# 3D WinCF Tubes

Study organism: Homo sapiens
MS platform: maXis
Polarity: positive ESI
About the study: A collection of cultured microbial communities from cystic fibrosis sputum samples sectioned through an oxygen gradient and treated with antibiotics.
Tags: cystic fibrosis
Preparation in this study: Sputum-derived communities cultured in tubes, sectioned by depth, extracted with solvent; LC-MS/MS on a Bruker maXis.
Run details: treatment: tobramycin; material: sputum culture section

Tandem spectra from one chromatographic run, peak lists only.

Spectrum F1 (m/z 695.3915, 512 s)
#m/z	intensité
695.3880	999
594.4700	90
365.2931	97
325.8114	102
289.0971	91
272.1657	88
184.0694	294
169.0234	94
134.9807	100
89.0522	90

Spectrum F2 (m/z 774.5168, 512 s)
#m/z	intensité
434.2076	78
421.2570	75
385.2673	100
338.2823	74
323.1844	98
185.0757	96
184.0699	999
119.0820	102
118.0821	562
101.0512	105

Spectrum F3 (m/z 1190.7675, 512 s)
#m/z	intensité
680.4249	144
679.4167	148
602.5165	47
599.5054	59
538.3400	57
536.3474	90
535.3438	305
534.3400	999
533.3102	73
533.2708	44

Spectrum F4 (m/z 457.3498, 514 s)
#m/z	intensité
457.3486	999
454.4369	107
193.1163	102
182.1145	97
165.0181	94
155.0087	112
145.0465	124
135.1138	115
125.1253	99
119.0762	104

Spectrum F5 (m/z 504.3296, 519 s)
#m/z	intensité
504.3301	999
392.2028	500
236.1243	539
197.0769	734
181.1189	442
179.0690	864
161.0583	274
151.0727	272
135.0760	245
133.0626	351

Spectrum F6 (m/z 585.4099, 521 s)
#m/z	intensité
398.3698	227
397.3695	207
292.1567	201
281.1585	178
280.1527	999
278.1377	158
262.1425	211
234.1464	575
216.1353	154
207.1337	183

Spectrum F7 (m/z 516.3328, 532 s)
#m/z	intensité
516.3297	999
456.3044	233
405.2354	337
404.2046	317
344.1813	233
303.1707	312
275.1725	251
266.1371	451
248.1278	380
202.1225	474

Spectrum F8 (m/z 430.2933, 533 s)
#m/z	intensité
430.2899	999
318.1669	370
311.2873	186
264.2583	126
244.0903	111
184.0710	158
167.0677	109
139.0704	147
125.0542	91
123.0769	157

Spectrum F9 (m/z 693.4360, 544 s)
#m/z	intensité
693.4348	999
691.4368	195
690.5039	160
690.4254	171
630.4175	115
391.1902	123
339.2040	128
334.1669	116
316.1565	127
184.0688	237

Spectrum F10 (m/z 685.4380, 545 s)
#m/z	intensité
685.4367	999
609.4399	207
608.4372	292
607.4301	259
495.3098	209
435.2791	280
378.1928	247
337.1986	306
318.1674	326
184.0700	490

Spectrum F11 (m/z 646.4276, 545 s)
#m/z	intensité
646.4278	887
644.4120	999
630.4064	302
585.3847	328
584.3900	419
532.2889	270
474.2920	270
284.1163	268
265.1046	364
239.1270	320

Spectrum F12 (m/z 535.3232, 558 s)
#m/z	intensité
535.3240	999
533.3649	186
423.1989	224
397.3654	190
363.1716	240
213.0753	288
211.0568	190
195.0617	233
165.0488	244
137.0564	208

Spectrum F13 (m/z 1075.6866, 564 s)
#m/z	intensité
552.3582	52
551.3563	350
550.3417	455
549.3410	999

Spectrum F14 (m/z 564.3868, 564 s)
#m/z	intensité
564.3862	938
505.3611	318
504.3685	999
482.3850	650
452.2628	297
392.2415	641
371.2658	273
370.2611	512
258.1321	342
156.0655	253

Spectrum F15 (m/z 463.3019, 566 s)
#m/z	intensité
463.3025	999
461.3742	104
460.3265	112
351.1752	456
183.0760	93
181.0456	93
171.9770	89
109.0613	96
105.0669	100
96.9958	92

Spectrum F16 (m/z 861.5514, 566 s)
#m/z	intensité
675.3536	176
619.2890	185
581.2376	338
528.3057	257
527.3005	999
472.2444	267
471.2353	959
416.1764	334
415.1744	909
184.0698	357

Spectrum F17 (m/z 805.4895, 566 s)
#m/z	intensité
805.4904	105
676.3417	54
675.3550	57
527.2994	227
472.2414	82
471.2397	191
416.1800	75
415.1738	256
185.0743	50
184.0711	999

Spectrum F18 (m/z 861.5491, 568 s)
#m/z	intensité
675.3508	220
619.2894	231
528.3040	595
527.2974	999
472.2382	264
471.2378	789
416.1765	277
415.1752	622
267.1239	195
184.0690	766

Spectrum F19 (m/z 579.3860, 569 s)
#m/z	intensité
579.3856	999
577.3661	912
543.7457	142
467.2622	197
465.2468	456
437.3862	144
353.1168	190
320.1583	180
121.0592	144
109.0676	144

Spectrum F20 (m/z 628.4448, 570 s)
#m/z	intensité
463.3002	406
356.0698	345
355.0685	514
308.1481	800
266.1378	999
262.1440	530
248.1242	368
219.0994	487
218.1551	319
159.0764	475

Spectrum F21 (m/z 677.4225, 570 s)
#m/z	intensité
677.4221	999
675.4124	207
663.4603	179
617.4066	218
607.3893	209
565.2957	157
552.3216	151
551.3243	216
505.2716	165
279.0929	179

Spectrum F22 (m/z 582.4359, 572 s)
#m/z	intensité
579.3950	189
472.2682	176
327.1364	207
320.1436	251
253.0704	176
239.1085	651
238.1061	999
235.0551	271
221.0722	271
184.0712	209

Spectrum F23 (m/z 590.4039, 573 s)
#m/z	intensité
590.3998	999
479.2658	199
478.2759	237
367.1312	117
366.1503	79
309.2082	83
255.0793	82
253.0729	109
193.1135	80
181.0494	83

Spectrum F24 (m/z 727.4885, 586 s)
#m/z	intensité
727.4921	411
667.4891	151
666.4893	144
589.4825	367
413.2630	137
388.2462	130
361.2134	425
343.2043	153
277.2143	247
184.0702	999

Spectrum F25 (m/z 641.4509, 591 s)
#m/z	intensité
641.4502	280
573.3959	223
572.3953	358
478.3217	343
477.3190	999
335.1955	314
317.1855	176
281.1379	462
263.1278	271
235.1305	251

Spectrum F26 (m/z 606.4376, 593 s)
#m/z	intensité
606.4338	622
487.3710	191
435.2977	203
434.2873	354
337.1846	244
336.1828	429
322.1627	630
276.1573	999
258.1469	547
235.1320	220

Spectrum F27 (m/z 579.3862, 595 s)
#m/z	intensité
579.3859	999
577.3732	469
523.3197	68
470.2727	58
468.2608	121
467.2585	158
466.2413	67
465.2433	90
356.1377	58
118.0810	93

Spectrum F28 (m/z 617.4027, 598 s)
#m/z	intensité
617.4023	999
615.5828	59
615.4781	134
508.9722	53
506.2739	127
505.2755	279
463.1141	50
319.2177	52
126.0453	49
117.0888	55

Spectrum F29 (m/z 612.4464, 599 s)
#m/z	intensité
297.0927	301
279.0861	999
262.0693	188
261.0728	211
251.0866	246
250.1128	204
236.1018	197
235.0914	430
233.0796	460
189.0892	295

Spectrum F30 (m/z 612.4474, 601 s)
#m/z	intensité
297.0946	254
280.0902	506
279.0863	999
261.0748	218
251.0923	247
235.0938	232
234.0886	188
233.0775	420
217.0764	188
205.0820	177

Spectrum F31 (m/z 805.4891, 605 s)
#m/z	intensité
619.2886	116
564.2305	119
563.2260	219
528.3033	300
527.2985	733
472.2419	362
471.2370	632
416.1767	274
415.1734	999
184.0712	145

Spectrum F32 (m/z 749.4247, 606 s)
#m/z	intensité
675.3514	224
563.2214	263
528.3130	387
527.2979	483
472.2409	283
471.2366	732
415.1724	999
185.0714	206
184.0701	610
163.1116	202

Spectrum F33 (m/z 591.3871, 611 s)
#m/z	intensité
591.3863	999
533.3788	190
481.2807	137
479.2623	323
214.0776	127
213.0739	520
211.0593	182
195.0638	145
167.0670	141
149.0564	133

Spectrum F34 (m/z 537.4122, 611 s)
#m/z	intensité
537.4138	999
535.4115	65
526.4986	63
380.2951	49
282.2800	155
277.1566	54
255.1547	246
238.1023	49
228.0215	58
121.0672	55

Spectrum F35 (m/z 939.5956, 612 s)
#m/z	intensité
939.5917	999
750.4313	119
693.3642	163
638.3055	130
582.2394	104
528.3028	91
527.3013	120
471.2372	98
459.2422	86
416.1806	105

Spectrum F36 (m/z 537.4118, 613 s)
#m/z	intensité
537.4139	999
535.3885	90
534.4001	96
534.2092	79
388.4048	69
309.1793	69
282.2793	92
255.1562	87
93.0679	75
67.0688	68

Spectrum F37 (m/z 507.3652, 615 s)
#m/z	intensité
507.3656	999
505.3402	135
505.1044	123
396.2436	230
395.2373	267
393.2323	176
280.2292	144
219.2139	111
189.0029	109
164.1076	109

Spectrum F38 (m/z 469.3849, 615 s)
#m/z	intensité
469.3857	999
467.4315	67
425.3756	73
368.3535	94
326.3012	175
322.3448	164
161.1316	75
123.1119	73
97.0918	65
95.0808	71

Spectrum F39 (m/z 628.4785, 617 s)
#m/z	intensité
570.3882	160
299.1492	273
277.1101	142
234.0735	148
226.0760	158
225.0771	999
207.0636	209
137.0555	148
123.0878	158
115.0648	158

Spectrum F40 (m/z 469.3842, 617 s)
#m/z	intensité
469.3872	999
382.3134	118
326.3059	109
323.3572	124
322.3454	116
305.2838	100
284.8136	120
207.0726	111
187.0323	107
114.0499	127

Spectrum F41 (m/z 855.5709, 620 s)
#m/z	intensité
855.5665	999
852.5767	314
851.5812	211
799.5582	211
786.5079	228
692.4412	213
605.3962	336
433.2366	254
415.2224	263
349.1756	205

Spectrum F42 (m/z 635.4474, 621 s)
#m/z	intensité
635.4510	999
633.4316	923
632.3992	70
523.3206	266
522.3099	76
521.3108	212
505.3157	136
419.2228	90
411.2011	82
363.1780	69

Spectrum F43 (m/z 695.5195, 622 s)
#m/z	intensité
692.4597	86
632.4461	74
376.2136	93
321.1532	184
320.1491	999
302.1373	180
292.1539	84
274.1437	149
256.1326	142
251.0907	88

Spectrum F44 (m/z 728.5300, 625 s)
#m/z	intensité
666.4852	310
543.4889	298
542.4906	345
297.0955	779
279.0858	999
235.0939	179
233.0775	215
207.0965	349
184.0725	271
146.9774	207

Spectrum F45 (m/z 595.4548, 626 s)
#m/z	intensité
595.4542	999
313.2002	86
280.1151	130
265.1239	129
264.1223	594
262.1061	178
234.1091	81
218.1173	93
190.1252	93
101.0666	160

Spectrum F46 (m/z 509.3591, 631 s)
#m/z	intensité
509.3596	999
398.2361	210
397.2336	317
379.4193	148
262.2325	156
162.0489	171
155.0978	148
124.0845	144
111.1096	139
110.0685	167

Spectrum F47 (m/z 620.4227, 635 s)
#m/z	intensité
620.4243	999
618.5893	584
617.4498	257
560.4225	275
559.3840	217
507.2914	272
335.2177	288
324.2556	238
293.1634	263
185.1472	226

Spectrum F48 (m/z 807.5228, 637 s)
#m/z	intensité
807.5215	999
805.5066	445
804.5476	154
803.5710	110
739.5515	302
738.5504	514
392.1674	101
311.1122	100
294.1718	96
184.0730	142

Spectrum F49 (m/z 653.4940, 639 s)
#m/z	intensité
653.4934	999
651.4674	88
650.4636	154
528.0075	73
320.2261	86
315.1031	70
285.0957	90
283.1278	78
282.2775	107
205.0859	95

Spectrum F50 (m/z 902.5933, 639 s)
#m/z	intensité
902.5988	999
900.5880	521
899.5912	639
738.5478	316
480.2584	132
479.2687	155
424.2055	136
423.2048	406
406.1901	136
349.1267	340

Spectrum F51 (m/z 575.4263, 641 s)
#m/z	intensité
575.4294	999
573.5067	259
573.4716	184
573.4174	168
530.6004	131
295.1879	146
282.2688	131
206.1091	122
191.1099	155
132.0972	117

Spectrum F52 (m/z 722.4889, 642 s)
#m/z	intensité
722.4866	401
720.4749	706
719.4688	999
666.4799	207
607.3447	148
549.3423	151
542.4935	282
267.0846	230
221.0777	150
184.0711	191

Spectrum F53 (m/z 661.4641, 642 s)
#m/z	intensité
661.4665	910
659.4515	465
552.3514	999
550.3658	301
549.3342	395
492.3278	427
440.2252	440
380.2051	298
316.1835	279
260.1260	277

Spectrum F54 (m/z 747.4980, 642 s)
#m/z	intensité
747.4974	809
744.5035	210
743.5313	221
575.3514	249
363.2737	207
362.1606	255
275.1674	187
265.1405	187
239.0782	196
184.0708	999

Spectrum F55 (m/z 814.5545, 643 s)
#m/z	intensité
814.5565	999
436.2277	255
362.1642	269
324.1163	253
323.1120	504
305.0979	455
295.0800	279
284.1236	331
283.1172	202
184.0676	362

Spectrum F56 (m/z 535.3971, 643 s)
#m/z	intensité
535.3995	302
533.3768	244
424.2669	188
300.3031	169
299.3050	457
282.2790	999
280.6923	162
280.2588	148
254.2437	197
220.1796	162

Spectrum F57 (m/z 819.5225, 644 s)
#m/z	intensité
819.5240	999
817.5647	411
816.5577	380
815.5604	127
760.4982	94
759.5093	145
379.1739	139
323.1115	239
283.1176	217
184.0702	126

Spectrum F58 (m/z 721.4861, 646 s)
#m/z	intensité
721.4846	999
719.4706	982
666.4769	147
661.4586	145
542.4894	128
268.0911	128
267.0859	185
265.2698	144
249.0737	187
184.0723	293

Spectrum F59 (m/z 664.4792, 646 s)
#m/z	intensité
664.4797	484
662.4951	999
661.4685	114
604.4518	117
553.3576	262
552.3551	502
551.3666	131
550.3653	312
492.3277	125
438.2415	118

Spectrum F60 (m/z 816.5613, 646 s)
#m/z	intensité
816.5580	999
814.5533	358
813.5579	284
379.1722	251
362.1565	144
324.1143	145
323.1117	637
305.0977	228
283.1158	138
184.0721	231

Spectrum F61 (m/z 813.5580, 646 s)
#m/z	intensité
813.5577	859
754.5361	189
753.5403	391
453.2482	187
436.2306	195
380.1727	215
379.1752	291
362.1571	409
323.1131	999
305.0978	362

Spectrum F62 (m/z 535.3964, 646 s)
#m/z	intensité
535.3983	400
533.3810	131
421.2516	155
311.1501	107
299.3038	280
283.2784	209
282.2779	999
281.2989	245
280.2659	190
175.1090	110

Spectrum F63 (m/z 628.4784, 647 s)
#m/z	intensité
313.1297	115
297.1324	116
295.1119	185
241.0664	116
240.0582	189
239.0538	999
221.0413	192
195.0622	120
177.0532	172
149.0542	206

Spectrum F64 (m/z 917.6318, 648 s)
#m/z	intensité
917.6263	999
915.6185	329
914.6495	290
914.5980	150
857.5943	154
425.1757	150
416.8554	130
339.1473	170
124.0852	264
117.0608	139

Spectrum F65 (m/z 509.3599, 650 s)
#m/z	intensité
509.3604	999
399.2412	91
398.2416	139
397.2352	605
323.3541	58
308.1348	57
286.1028	61
285.1082	99
251.1025	56
185.8867	55

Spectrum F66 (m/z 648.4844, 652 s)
#m/z	intensité
648.4829	334
406.2213	657
379.2339	264
378.2286	999
350.1558	229
304.1561	362
286.1430	630
261.0721	362
245.1154	334
137.0580	211

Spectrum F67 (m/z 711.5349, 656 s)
#m/z	intensité
711.5397	999
554.4063	303
498.3402	216
424.2687	574
353.1528	326
297.0981	364
294.1330	230
289.1408	218
279.0821	873
235.0958	203

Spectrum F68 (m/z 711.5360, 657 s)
#m/z	intensité
711.5367	999
641.5078	231
498.3448	130
425.2707	132
386.2134	142
368.2083	137
350.1962	145
297.0959	154
279.0854	578
243.0666	129

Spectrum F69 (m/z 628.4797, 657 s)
#m/z	intensité
410.0979	257
241.0705	427
239.0524	999
223.0578	454
221.0427	607
197.0766	244
195.0663	348
169.0462	402
151.0734	311
125.0165	234

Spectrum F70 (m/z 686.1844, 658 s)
#m/z	intensité
431.0919	213
429.0847	183
357.0671	180
356.0745	271
355.0681	999
299.0613	591
281.0550	195
225.0423	225
223.0623	643
207.0318	225

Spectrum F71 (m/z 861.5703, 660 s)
#m/z	intensité
861.5684	999
859.5281	166
858.6174	120
802.5496	118
801.5583	130
733.4714	120
512.3602	101
351.1058	137
341.3241	112
86.0907	134

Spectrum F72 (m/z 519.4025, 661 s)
#m/z	intensité
519.4029	999
517.4599	118
324.2922	94
238.1481	126
237.1461	157
216.9307	83
203.1698	81
190.0790	116
184.8804	97
179.1360	80

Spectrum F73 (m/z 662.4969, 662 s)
#m/z	intensité
662.4995	999
660.6342	72
660.4684	52
551.3706	118
550.3723	170
506.3396	66
466.3091	77
438.2425	122
420.3030	74
419.7472	55

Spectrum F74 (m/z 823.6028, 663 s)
#m/z	intensité
821.5397	282
464.3015	213
448.2323	522
392.1709	570
375.1592	312
374.1598	915
352.1757	620
334.1647	999
306.1719	251
283.1197	253

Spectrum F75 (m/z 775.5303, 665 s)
#m/z	intensité
775.5333	999
773.6251	162
773.5227	250
663.3990	158
647.4528	380
629.4834	160
184.0949	178
184.0688	790
164.0126	329
108.0817	182

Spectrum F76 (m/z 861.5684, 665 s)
#m/z	intensité
861.5712	999
858.6185	164
801.5412	214
749.4639	146
647.4492	173
483.0360	141
425.1722	214
321.1954	148
310.3058	141
289.2422	155

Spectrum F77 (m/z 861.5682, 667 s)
#m/z	intensité
861.5715	999
859.5995	153
858.5941	186
801.5516	145
733.4930	184
597.5995	163
355.0842	141
354.1222	153
351.1032	182
140.1141	153

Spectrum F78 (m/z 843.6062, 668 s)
#m/z	intensité
843.6075	999
784.5757	287
783.5783	450
761.6006	180
353.1652	127
351.1083	183
251.0974	193
217.1033	407
133.1002	122
124.0801	430

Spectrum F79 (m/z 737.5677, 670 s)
#m/z	intensité
735.4974	202
348.1444	244
309.1536	220
308.1484	999
306.1338	259
290.1378	231
288.1209	210
269.1001	178
258.1466	290
251.0901	549

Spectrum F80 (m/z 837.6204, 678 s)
#m/z	intensité
835.5498	107
834.5612	202
833.5402	172
782.5492	86
365.1785	134
364.1765	999
347.1678	139
346.1662	738
318.1721	164
295.1155	109

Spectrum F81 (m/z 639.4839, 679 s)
#m/z	intensité
253.0704	217
235.0609	205
226.0766	234
225.0747	999
211.0572	356
207.0626	236
197.0798	314
193.0484	255
179.0714	380
151.0720	204

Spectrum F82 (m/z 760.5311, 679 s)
#m/z	intensité
760.5298	999
758.5635	512
757.5718	562
650.4547	428
648.4177	244
548.3865	287
494.3481	262
225.0755	303
184.0704	562
132.1033	237

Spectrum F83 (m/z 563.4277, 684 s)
#m/z	intensité
563.4288	999
561.5253	127
561.3317	130
493.4198	96
452.3033	154
451.3043	301
339.1816	111
299.3087	143
282.2785	152
268.2709	114

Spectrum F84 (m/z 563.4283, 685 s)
#m/z	intensité
563.4218	999
561.4103	187
451.2972	337
450.3065	150
360.2649	154
310.3141	218
225.0208	173
218.9199	166
124.9408	192
87.0394	147

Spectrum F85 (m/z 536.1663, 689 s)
#m/z	intensité
504.1092	226
503.1049	480
417.0381	227
415.0378	750
359.0287	211
299.0601	999
281.0528	591
225.0377	268
223.0621	244
149.0395	319

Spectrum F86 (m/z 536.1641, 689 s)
#m/z	intensité
416.0287	301
415.0371	440
344.9762	338
327.9673	228
299.0612	999
282.2816	299
281.0506	477
239.0989	226
149.0425	405
147.0608	338

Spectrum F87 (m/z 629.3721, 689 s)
#m/z	intensité
629.3704	999
619.0133	105
543.5370	100
531.7790	124
317.2492	98
317.2085	121
313.1307	122
255.9324	102
239.0854	200
233.0344	114

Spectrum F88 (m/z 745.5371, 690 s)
#m/z	intensité
745.5361	646
742.5203	695
689.5260	288
688.5103	660
687.4835	295
687.4700	311
269.1025	268
251.0899	999
233.0780	478
205.0801	320

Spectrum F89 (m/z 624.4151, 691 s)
#m/z	intensité
607.3984	198
579.4576	150
551.3235	443
496.2669	565
495.9295	154
495.2641	999
439.2042	404
337.2038	166
311.2550	136
95.0768	136

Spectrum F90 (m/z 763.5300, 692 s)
#m/z	intensité
763.5302	580
761.5150	999
760.5559	152
759.5519	346
650.4609	383
363.1827	149
265.1031	242
184.0708	370
137.1274	133
124.0836	338

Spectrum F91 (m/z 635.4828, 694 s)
#m/z	intensité
635.4827	999
633.4951	274
632.5913	149
632.4172	117
359.1967	131
351.2281	126
284.2728	126
225.0729	583
197.0779	185
179.0626	127

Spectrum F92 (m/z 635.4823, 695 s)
#m/z	intensité
635.4857	999
633.6210	110
633.5057	125
632.6033	122
549.3965	97
354.2303	97
264.2624	90
225.0780	119
219.1755	99
191.1185	144

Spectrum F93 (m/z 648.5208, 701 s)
#m/z	intensité
294.1304	258
277.1242	200
276.1218	737
220.1324	225
204.1365	999
202.1211	277
181.0489	239
178.0867	322
174.1236	405
121.0594	464

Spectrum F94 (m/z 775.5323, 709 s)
#m/z	intensité
775.5297	999
773.5544	49
663.4046	96
438.2197	85
283.0848	60
267.0819	66
265.0641	54
233.1161	51
184.0711	94
132.0974	47

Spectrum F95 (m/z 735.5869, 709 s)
#m/z	intensité
735.5847	534
624.4650	169
539.4020	181
522.3969	320
521.3939	948
410.2749	233
409.2694	181
392.2632	444
391.2581	999
279.1309	235

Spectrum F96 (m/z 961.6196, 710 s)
#m/z	intensité
961.6194	921
959.6586	344
958.6593	999
957.7109	138
957.6498	181
880.6800	147
423.2004	165
367.1371	303
349.1225	172
308.9376	129

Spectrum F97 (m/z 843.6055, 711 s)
#m/z	intensité
843.6073	999
841.6203	133
763.6328	112
745.4937	99
409.2726	121
377.3238	105
346.1650	114
338.2564	97
310.8313	107
111.0887	169

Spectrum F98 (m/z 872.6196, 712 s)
#m/z	intensité
872.6130	999
870.6017	323
486.3577	150
420.2003	286
392.1945	156
362.1584	143
323.1245	221
305.0949	191
245.0725	139
83.0558	150

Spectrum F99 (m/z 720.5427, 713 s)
#m/z	intensité
720.5396	999
718.5348	135
609.4140	157
608.4230	232
564.4268	274
548.4010	171
496.2999	176
452.2948	260
390.2644	142
184.0731	176

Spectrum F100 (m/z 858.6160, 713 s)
#m/z	intensité
858.6039	999
855.6022	600
440.2426	459
425.1806	515
409.1806	504
366.1561	449
361.1656	454
351.1077	626
309.0967	711
306.1023	636

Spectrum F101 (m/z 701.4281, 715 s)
#m/z	intensité
646.4493	221
646.3700	748
645.4478	161
645.3673	999
577.5136	122
568.3229	141
281.0479	217
267.0027	205
184.0715	351
167.0548	125

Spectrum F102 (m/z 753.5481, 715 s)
#m/z	intensité
751.5163	591
750.5689	599
683.5380	519
645.4355	639
391.2604	919
365.1756	536
320.1458	999
313.1984	975
307.0814	719
203.1159	543

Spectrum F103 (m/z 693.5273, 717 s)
#m/z	intensité
693.5252	999
691.5071	90
624.4056	91
623.3849	148
576.5116	102
567.3237	156
550.4872	99
511.2559	196
304.1522	87
242.1340	81

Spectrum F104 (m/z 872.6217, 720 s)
#m/z	intensité
872.6206	999
870.6022	407
815.5586	82
420.2043	82
397.1881	135
379.1735	287
324.1154	116
323.1118	449
305.1034	119
259.0932	117

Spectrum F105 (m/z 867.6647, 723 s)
#m/z	intensité
509.3174	285
437.2358	264
436.2332	439
397.1832	195
380.1732	479
379.1741	575
362.1607	521
323.1127	999
316.1546	225
259.0956	236

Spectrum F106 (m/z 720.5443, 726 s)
#m/z	intensité
720.5461	999
717.5235	86
609.4185	211
608.4203	358
575.5161	87
548.3925	74
496.2880	129
436.2732	164
372.2615	112
184.0726	62

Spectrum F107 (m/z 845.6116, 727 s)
#m/z	intensité
845.6136	999
843.6107	550
825.6946	94
674.5050	99
519.3494	101
409.1611	94
279.0916	146
265.2647	103
237.0672	99
184.0786	97

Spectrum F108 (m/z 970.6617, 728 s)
#m/z	intensité
970.6635	999
741.5983	141
683.4659	139
467.3729	116
463.2565	121
419.1977	155
407.1852	130
351.0967	134
226.9547	137
117.0676	123

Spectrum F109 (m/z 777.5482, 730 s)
#m/z	intensité
777.5489	999
775.5352	579
717.5219	176
663.4102	218
290.1358	172
268.0878	248
267.0819	414
250.0749	257
249.0787	182
129.0969	144

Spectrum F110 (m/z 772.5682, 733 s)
#m/z	intensité
772.5688	999
554.3940	158
519.3649	126
424.2677	151
392.2790	211
391.2823	565
335.2158	139
267.0834	264
265.0712	165
184.0683	158

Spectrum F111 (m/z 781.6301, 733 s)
#m/z	intensité
778.5450	161
392.2069	188
354.1639	150
353.1570	313
336.1419	291
297.0951	362
280.0854	162
279.0845	999
235.0939	341
184.0723	174

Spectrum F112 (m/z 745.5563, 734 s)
#m/z	intensité
745.5517	999
742.5263	79
634.4359	168
633.4343	135
614.5728	67
521.3146	109
370.1817	78
315.1201	66
184.0706	94
135.1024	73

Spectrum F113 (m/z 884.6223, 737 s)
#m/z	intensité
884.6189	999
692.5188	146
448.2273	129
375.1603	163
374.1599	158
325.0945	237
297.1068	164
207.9946	110
166.0897	107
123.0900	135

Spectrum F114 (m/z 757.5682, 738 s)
#m/z	intensité
757.5699	999
691.5108	256
690.4872	123
689.5078	112
628.6308	98
216.9244	113
194.9994	140
185.0693	159
143.0995	97
84.0589	112

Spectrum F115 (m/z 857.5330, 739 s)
#m/z	intensité
790.5527	354
789.5467	999
787.5795	168
786.5828	487
555.9677	166
511.3113	196
353.2139	166
305.1033	273
297.0942	502
213.9861	232

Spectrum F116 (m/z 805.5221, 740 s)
#m/z	intensité
805.5255	999
503.4927	201
361.1327	198
336.1442	254
334.1301	261
266.3137	236
184.0720	531
158.9587	286
140.0881	207
124.0855	195

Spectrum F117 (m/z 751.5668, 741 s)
#m/z	intensité
751.5679	999
748.5679	141
747.5716	201
691.5101	260
690.4878	145
554.2981	119
318.8684	125
278.1458	115
238.1320	115
86.0920	140

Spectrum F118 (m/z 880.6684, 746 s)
#m/z	intensité
878.5892	186
877.5873	186
876.5862	303
448.2314	603
392.1678	706
375.1590	354
374.1578	999
346.1630	186
307.0786	263
302.1732	198
